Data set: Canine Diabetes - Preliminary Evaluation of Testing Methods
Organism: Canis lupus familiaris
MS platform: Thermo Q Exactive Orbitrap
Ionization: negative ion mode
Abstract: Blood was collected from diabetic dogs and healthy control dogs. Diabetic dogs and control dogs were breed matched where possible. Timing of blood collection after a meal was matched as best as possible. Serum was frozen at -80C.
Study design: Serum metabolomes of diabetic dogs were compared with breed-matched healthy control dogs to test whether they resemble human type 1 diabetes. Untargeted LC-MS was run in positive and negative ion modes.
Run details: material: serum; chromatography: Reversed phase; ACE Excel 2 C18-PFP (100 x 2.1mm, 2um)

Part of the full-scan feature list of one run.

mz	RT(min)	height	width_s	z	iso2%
225.0616	7.63	2.4e5	179	-	-
132.9951	7.63	2.1e5	2	-	-
655.2258	7.63	2.0e5	2	1	-
201.0671	7.63	1.8e5	2	-	-
181.0000	7.63	1.3e5	2	-	-
260.1033	7.63	1.2e5	2	-	-
279.0986	7.63	4.9e5	2	1	-
188.9865	7.63	2.0e5	3	-	-
187.0613	7.63	1.5e5	2	-	-
261.0871	7.63	1.3e5	2	-	-
498.1448	7.63	1.1e5	3	-	-
233.0123	7.63	1.0e5	2	-	-
507.0977	7.63	9.4e4	3	1	-
117.0193	7.63	8.8e4	4	-	-
717.1977	7.63	8.5e4	3	-	-
261.0411	7.63	6.7e5	3	1	31
216.0338	7.63	1.0e5	2	-	-
323.0415	7.63	8.5e4	3	-	-
113.0243	7.64	1.5e5	31	-	-
175.0250	7.64	1.1e5	4	-	-
177.0408	7.64	1.0e5	3	-	-
347.1096	7.64	9.1e4	2	-	-
320.1015	7.64	1.8e5	2	-	-
136.0402	7.64	1.2e5	2	-	-
228.0883	7.64	1.0e5	2	-	-
259.1188	7.64	8.1e4	2	-	-
130.0873	7.65	6.2e5	2	1	-
339.0573	7.65	3.4e5	4	-	-
209.0694	7.65	1.2e5	2	-	-
322.0979	7.65	8.9e4	2	-	-
380.0598	7.65	8.0e4	2	-	-
210.0882	7.65	8.0e4	2	-	-
294.1010	7.65	7.6e4	2	-	-
97.0041	7.65	1.5e5	4	-	-
202.0719	7.65	1.5e5	4	-	-
323.0118	7.65	1.1e5	4	-	-
329.0289	7.65	8.8e4	4	-	-
401.0277	7.65	1.3e5	2	1	-
119.9471	7.65	8.6e4	2	-	-
87.0084	7.66	4.4e5	228	1	-
89.0240	7.66	3.5e5	49	-	-
92.0066	7.67	2.1e5	12	-	-
173.0821	7.67	1.1e5	2	-	-
304.0436	7.67	8.4e4	3	-	-
193.0350	7.67	8.0e4	4	-	-
269.0665	7.68	1.9e5	2	1	-
216.0298	7.68	1.4e5	3	-	-
190.0509	7.68	6.1e5	3	1	-
317.9930	7.68	3.3e5	2	1	-
245.9938	7.68	3.2e5	3	1	30
226.0276	7.68	2.7e5	3	1	31
324.0100	7.68	1.8e5	3	-	-
399.0597	7.68	1.4e5	2	1	-
377.0778	7.68	1.2e5	2	1	-
385.9806	7.68	1.1e5	2	1	-
198.9362	7.68	9.3e4	36	-	-
300.0124	7.69	9.4e4	2	-	-
245.1029	7.69	8.6e4	2	-	-
223.1087	7.70	3.9e5	2	1	-
230.9558	7.70	7.7e4	15	-	-
259.1084	7.70	3.9e5	2	1	-
152.9785	7.70	2.0e5	203	-	-
98.0245	7.71	1.5e5	50	-	-
401.1567	7.71	8.6e4	2	1	-
138.0561	7.71	3.6e5	2	1	-
184.0616	7.71	2.0e5	2	1	-
182.0459	7.71	2.0e5	2	-	-
127.0402	7.71	1.2e5	3	-	-
178.9776	7.71	7.8e4	35	-	-
146.9611	7.73	2.2e5	141	-	-
325.0927	7.73	1.6e5	2	1	-
231.9920	7.73	1.4e5	4	1	-
249.0880	7.74	2.7e5	2	1	-
222.0804	7.74	2.2e5	2	1	5
172.0980	7.75	5.8e5	3	1	-
292.0860	7.75	1.1e5	2	-	-
293.1142	7.75	5.1e5	2	1	-
315.0964	7.75	7.7e4	2	-	-
92.0067	7.76	2.0e5	7	-	-
279.9896	7.76	1.4e5	3	1	-
313.0864	7.77	8.4e4	2	1	-
241.1194	7.77	1.2e5	3	1	-
164.9570	7.77	1.2e5	140	-	-
218.9458	7.77	1.4e5	20	-	-
106.0409	7.78	3.3e5	108	-	-
92.0250	7.78	1.4e5	3	-	-
350.1276	7.78	1.8e5	2	1	-
233.1029	7.78	8.9e4	2	-	-
318.0651	7.79	1.7e5	2	1	-
200.9862	7.80	3.6e5	3	1	6
79.9564	7.80	7.8e4	2	-	-
235.0256	7.80	4.2e5	4	1	5
199.0587	7.80	3.0e5	3	1	-
296.9961	7.80	1.2e5	3	1	-
224.9968	7.80	1.1e5	3	-	-
261.0292	7.80	7.9e4	3	-	-
203.0019	7.81	4.1e5	3	1	5
231.0332	7.81	1.3e5	2	1	-
241.0806	7.82	9.2e4	2	-	-
211.0611	7.83	2.5e5	2	1	-
201.0768	7.83	8.3e4	3	-	-
202.0721	7.84	3.4e5	3	1	-
194.0458	7.84	8.6e4	2	-	-
241.1193	7.85	1.1e5	2	-	-
181.0482	7.85	9.9e4	2	-	-
226.0700	7.88	1.3e5	2	-	-
248.0960	7.88	1.2e5	2	1	-
170.0822	7.88	7.7e4	2	-	-
183.0662	7.89	1.3e5	2	1	-
92.0250	7.90	1.4e5	7	-	-
229.9585	7.91	5.9e5	3	-	-
232.9144	7.91	9.8e4	27	-	-
137.0244	7.92	6.1e5	2	1	-
297.0616	7.93	8.5e4	2	-	-
92.0250	7.93	1.4e5	6	-	-
243.1712	7.93	9.6e4	2	1	-
178.0509	7.93	3.6e5	2	-	-
127.0765	7.94	8.7e4	2	-	-
261.0074	7.95	1.7e5	3	1	-
215.1035	7.95	8.9e4	2	1	-
263.1038	7.95	1.6e5	2	1	-
186.0560	7.97	5.0e5	2	1	-
245.0124	7.97	1.8e5	3	1	-
160.8421	7.97	5.4e5	25	-	-
245.1294	7.97	3.2e5	2	1	-
303.0811	7.97	1.9e5	2	-	-
164.8361	7.97	1.6e5	25	-	-
291.1348	7.97	1.4e5	2	1	-
162.0231	7.97	1.2e5	2	1	-
142.0662	7.97	1.1e5	2	-	-
302.0702	7.97	9.1e4	3	-	-
304.0858	7.97	7.6e4	2	-	-
216.0488	7.98	1.2e5	3	-	-
230.9963	7.98	1.1e5	3	-	-
162.8392	7.99	4.8e5	25	1	-
261.0291	7.99	3.8e5	3	1	-
189.0300	7.99	3.8e5	3	1	30
267.0461	7.99	2.1e5	2	1	-
329.0753	7.99	2.1e5	2	1	-
285.1320	7.99	1.7e5	2	1	-
377.1463	7.99	1.1e5	2	1	-
329.0166	7.99	9.5e4	3	-	-
421.1364	7.99	8.4e4	2	1	-
153.0557	7.99	1.4e5	2	-	-
85.0653	7.99	8.4e4	2	-	-
435.1407	8.00	3.6e5	2	1	4
193.0353	8.00	1.4e5	3	-	-
297.0615	8.02	9.9e4	2	1	-
92.0067	8.02	2.0e5	25	-	-
92.0250	8.02	1.2e5	2	-	-
273.0914	8.03	1.7e5	2	1	-
275.0231	8.03	7.6e4	3	1	-
226.0874	8.04	1.6e5	2	1	-
130.0874	8.05	3.5e5	2	-	-
302.0557	8.05	2.6e5	2	1	-
230.0564	8.05	2.2e5	2	1	29
308.0731	8.05	1.7e5	2	1	-
208.0744	8.05	1.1e5	2	-	-
241.1194	8.06	1.6e5	2	1	-
304.0860	8.07	1.1e5	2	1	-
203.0826	8.09	1.0e5	2	-	-
167.0386	8.09	8.8e4	3	-	-
202.1085	8.09	8.2e4	4	-	-
226.0698	8.10	3.2e5	2	1	-
435.1408	8.10	1.2e5	2	1	-
216.0408	8.10	1.0e5	2	-	-
203.0020	8.11	2.5e5	3	1	-
431.1722	8.11	2.3e5	1	1	-
92.0250	8.11	1.4e5	7	-	-
286.0888	8.11	1.0e5	2	1	-
361.0130	8.11	8.4e4	2	1	-
345.0403	8.11	2.4e5	2	1	-
251.0592	8.11	2.2e5	2	1	37
351.0572	8.11	2.1e5	2	1	-
261.0879	8.11	1.5e5	2	1	-
171.0664	8.11	1.2e5	2	-	-
203.0925	8.11	1.0e5	2	-	-
413.0279	8.11	8.3e4	2	1	-
210.0772	8.11	4.7e5	2	1	-
127.0765	8.11	1.1e5	2	-	-
129.9758	8.13	9.1e4	14	-	-
217.0296	8.13	8.0e4	33	-	-
180.9731	8.13	4.6e5	140	-	-
440.2515	8.14	1.2e5	2	1	-
242.9967	8.15	2.2e5	3	-	-
215.0923	8.15	1.4e5	2	1	-
135.0452	8.15	1.7e5	2	-	-
310.9309	8.16	1.1e5	7	1	-
201.1133	8.16	1.0e5	2	1	-
230.1032	8.16	1.2e5	3	1	-
747.3687	8.16	8.3e4	2	1	-
92.0250	8.16	1.3e5	2	-	-
202.1085	8.17	3.2e5	2	1	-
328.0835	8.17	9.5e4	2	1	-
745.8421	8.18	1.2e5	2	2	-
163.0438	8.18	1.0e5	2	-	-
185.0277	8.19	4.5e5	3	1	5
297.0614	8.19	1.4e5	2	1	-
263.1135	8.19	1.3e5	2	1	-
92.0250	8.21	1.3e5	6	-	-
